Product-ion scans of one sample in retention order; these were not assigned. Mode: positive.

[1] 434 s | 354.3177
mass/charge	Rel. Int.
354.3148	100
331.3034	58
313.2850	19
265.0832	18
332.3028	17
335.2187	15
247.1624	13
209.0947	12
322.1340	10
331.1423	10
225.0208	10
99.0633	9
228.1112	9
201.0206	8
352.2719	8
261.3152	8
96.0410	8
100.0664	8

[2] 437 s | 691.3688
mass/charge	Rel. Int.
691.3672	100
571.4189	8
573.4090	5
688.4942	5
611.4725	5
612.4911	5
239.0865	4
687.4788	4
141.1711	4
689.4601	4
309.1366	4
250.1848	4
388.2869	4
129.0919	3
219.1327	3
221.0741	3
147.1158	3
487.1989	3

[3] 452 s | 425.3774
mass/charge	Rel. Int.
205.1946	100
177.1635	99
191.1816	92
217.1931	89
215.1738	78
192.1816	70
235.2050	57
245.2256	47
407.3682	46
207.1724	43
147.1160	43
161.1297	39
243.2030	37
223.1623	37
205.2250	33
180.1150	32
185.1357	31
121.0994	31

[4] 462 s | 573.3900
mass/charge	Rel. Int.
89.0589	100
570.3535	47
133.0872	46
493.4163	40
571.3696	37
221.1393	37
177.1127	34
494.4090	34
377.2077	33
461.2593	27
313.3069	26
569.3114	25
571.8644	25
421.2407	25
570.8664	24
388.7801	24
450.7980	22
232.1264	22

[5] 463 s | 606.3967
mass/charge	Rel. Int.
606.3917	100
603.9155	32
603.4413	27
282.1890	22
565.3784	18
604.4581	17
166.0890	17
89.0614	16
301.7163	16
386.2295	16
257.1161	14
427.2585	14
551.2955	14
222.1465	13
204.0534	13
227.1208	13
562.3505	13
562.8586	13

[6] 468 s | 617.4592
mass/charge	Rel. Int.
617.4578	100
537.4351	4
117.0910	3
233.1736	2
474.3291	1
389.2197	1
521.2686	1
511.2505	1
496.7715	1
510.2878	1
127.1237	1
336.2031	1
538.4352	1
537.3539	1
388.2036	1
333.2201	1
395.2603	1
101.0544	1

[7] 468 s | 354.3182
mass/charge	Rel. Int.
354.3168	100
331.3028	23
313.2933	14
99.0611	10
151.1556	9
332.3056	8
153.1597	8
113.0751	7
143.0682	7
131.0845	7
239.8816	7
77.0045	6
129.0422	5
350.3094	5
311.2298	5
257.2382	5
281.2441	5
326.1944	5

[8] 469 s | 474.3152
mass/charge	Rel. Int.
474.3145	100
153.0027	13
133.0850	12
345.7681	8
87.0440	8
228.1324	8
203.1705	7
188.1034	7
443.2921	6
201.1664	6
325.2115	6
132.1018	5
135.1294	5
115.0750	5
471.3816	5
321.8773	5
117.0910	5
303.0456	4

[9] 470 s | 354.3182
mass/charge	Rel. Int.
354.3173	100
331.3029	59
97.0470	18
332.3009	16
313.2921	13
145.1066	11
169.1411	10
99.0623	9
336.3087	9
295.2804	8
101.0446	8
215.8918	6
305.9783	5
147.0858	5
311.2632	5
199.1615	5
310.1100	5
77.0059	5

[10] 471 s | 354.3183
mass/charge	Rel. Int.
354.3177	100
331.3020	79
332.2986	26
113.0775	24
129.0704	17
313.2845	15
99.0595	12
215.1473	12
127.0958	12
128.0581	12
333.3000	12
308.0927	11
101.0445	11
331.2570	11
168.1275	10
289.2193	9
227.2116	9
264.0441	8

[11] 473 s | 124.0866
mass/charge	Rel. Int.
124.0889	100
115.9654	16

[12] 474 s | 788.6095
mass/charge	Rel. Int.
788.6133	100
133.0830	19
229.2163	15
243.1601	11
177.1139	11
706.4974	10
477.3836	10
691.4996	10
309.1382	9
348.3040	9
134.0866	9
613.4093	9
771.5677	9
162.1391	9
237.0852	9
785.6558	9
184.0791	9
499.2945	8

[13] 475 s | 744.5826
mass/charge	Rel. Int.
744.5844	100
177.1105	20
663.4187	11
741.5604	11
323.1156	11
223.1565	10
573.2379	10
328.9790	9
586.0748	9
581.4793	8
683.5452	8
315.7327	8
742.5886	7
684.5425	7
231.1189	7
420.1323	7
417.3593	7
458.7517	7

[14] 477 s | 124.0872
mass/charge	Rel. Int.
124.0859	100
107.0558	10

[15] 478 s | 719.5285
mass/charge	Rel. Int.
719.5245	100
717.4572	7
417.2598	4
717.5640	3
265.9151	3
444.7611	3
674.7879	3
229.2160	2
306.2748	2
597.9105	2
267.1582	2
370.2555	2
325.2221	2
661.4825	2
673.3479	2
628.4017	2
700.5471	2
505.4453	2

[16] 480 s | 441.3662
mass/charge	Rel. Int.
441.3640	100
423.3638	29
424.3605	15
217.1981	13
203.1790	10
93.0697	8
177.1621	6
187.1505	5
207.1762	5
147.1185	5
135.1155	4
164.1511	4
205.1673	4
97.0669	4
149.1373	4
161.1359	4
344.2979	4
191.1812	4

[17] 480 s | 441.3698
mass/charge	Rel. Int.
441.3655	100
423.3638	20
203.1766	9
121.1045	8
233.1874	8
189.1606	7
215.1814	6
424.3652	5
218.1986	5
207.1824	4
356.2994	4
315.1403	4
85.0629	4
191.1788	4
439.3572	4
159.1177	4
143.1075	4
180.1770	4

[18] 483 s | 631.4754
mass/charge	Rel. Int.
631.4740	100
629.4199	7
185.1240	2
289.8165	2
257.2299	2
596.7263	2
375.1571	2
594.9977	2
616.3948	2
624.8557	2
352.3759	2
497.4020	2
228.1166	2
629.4626	1
359.2012	1
191.1334	1
540.6853	1
594.3580	1

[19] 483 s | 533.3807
mass/charge	Rel. Int.
533.3817	100
531.3741	60
124.0873	19
530.4086	16
89.0603	15
340.6865	15
102.0697	15
349.3412	13
133.0855	12
140.0629	11
248.9924	11
457.3076	11
198.1138	10
99.0777	10
228.1178	10
127.1446	10
326.0195	10
531.4600	10

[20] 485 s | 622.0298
mass/charge	Rel. Int.
622.0263	100
619.4216	29
301.2172	11
133.0786	9
620.4049	8
294.1838	8
517.8486	8
540.0001	8
292.9406	7
216.0959	7
564.7153	7
208.9815	7
257.2221	6
331.9473	6
584.3336	6
372.9890	6
287.9521	6
311.9450	6

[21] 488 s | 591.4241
mass/charge	Rel. Int.
591.4223	100
588.4495	7
423.3006	5
371.2422	5
589.4329	3
589.3671	3
494.3135	3
425.3174	3
270.1476	3
505.2995	2
205.1560	2
213.1024	2
101.1003	2
145.1006	2
589.5123	2
235.1787	2
174.1310	2
183.1011	2

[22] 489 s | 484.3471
mass/charge	Rel. Int.
173.1537	100
115.1101	51
231.1902	41
117.0918	34
82.9481	28
429.2829	25
233.1737	23
101.0928	22
214.1565	22
482.3374	21
211.1538	21
443.3893	20
87.0439	20
424.2883	19
82.9682	19
313.1957	19
228.1186	18
81.0414	18

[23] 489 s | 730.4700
mass/charge	Rel. Int.
730.4779	100
728.5756	13
380.2831	12
107.0704	10
727.4705	9
589.4287	9
377.2118	8
714.6760	8
711.5552	8
728.0388	8
285.1453	7
228.1183	7
727.9600	7
496.3322	7
386.3800	6
469.3444	6
443.1932	6
483.3060	6

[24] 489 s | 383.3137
mass/charge	Rel. Int.
383.3186	100
95.0846	21
123.1165	20
99.0615	17
381.1827	17
167.1380	16
171.0514	15
123.0778	13
339.3182	2

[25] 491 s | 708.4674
mass/charge	Rel. Int.
708.4656	100
706.4922	9
344.7482	7
705.5064	6
705.9921	6
285.2739	6
145.0866	5
309.1967	5
705.5538	5
686.9507	5
704.9387	5
347.2519	5
234.0120	5
297.6721	4
303.2240	4
635.3873	4
706.5711	4
621.4245	4

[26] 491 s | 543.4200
mass/charge	Rel. Int.
543.4223	100
423.3050	9
474.9344	7
402.1815	6
189.1640	6
540.6014	5
229.1208	5
388.1599	5
193.0080	4
403.3284	4
402.2729	4
297.3007	4
257.2458	4
343.2107	4
433.1478	4
296.3367	4
541.5469	4
524.9167	4

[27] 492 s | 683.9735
mass/charge	Rel. Int.
184.1396	100
89.0578	93
113.1294	91
419.2349	86
532.3305	86
681.9919	85
199.0912	78
499.3616	77
359.2594	75
681.4988	75
387.7396	73
372.3297	72
315.7403	71
660.3967	70
480.2303	69
640.9807	69
187.1110	66
189.1617	64

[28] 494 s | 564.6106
mass/charge	Rel. Int.
564.6047	100
562.3977	5
562.5835	4
193.1449	4
508.3196	4
110.1040	4
228.1264	3
413.7815	3
298.3405	3
516.4030	3
561.3711	3
545.3018	3
561.4364	3
103.0769	3
267.2678	3
523.6910	3
312.3253	3
410.9026	2

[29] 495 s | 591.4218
mass/charge	Rel. Int.
591.4202	100
589.4033	13
271.1517	3
147.1025	2
207.1118	2
133.0900	2
353.2234	2
585.4356	2
167.0690	2
184.1048	2
357.0897	2
539.4122	2
588.4590	2
103.0730	2
182.9079	2
213.1103	2
209.1192	2
307.1215	2

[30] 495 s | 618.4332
mass/charge	Rel. Int.
618.4344	100
177.1116	63
483.7757	53
228.1160	52
276.1533	45
87.0786	42
437.2207	39
609.4105	38
616.4266	37
251.1352	36
133.0842	36
254.1386	34
598.0410	33
239.1875	32
385.3629	31
288.9257	30
413.9765	29
615.4595	29

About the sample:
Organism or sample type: Homo sapiens
Instrument: maXis
Preparation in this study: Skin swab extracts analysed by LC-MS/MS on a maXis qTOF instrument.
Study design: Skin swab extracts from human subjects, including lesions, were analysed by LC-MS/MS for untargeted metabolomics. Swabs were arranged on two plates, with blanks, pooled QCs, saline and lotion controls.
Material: skin swab extract
Study: skin swabs
Accession: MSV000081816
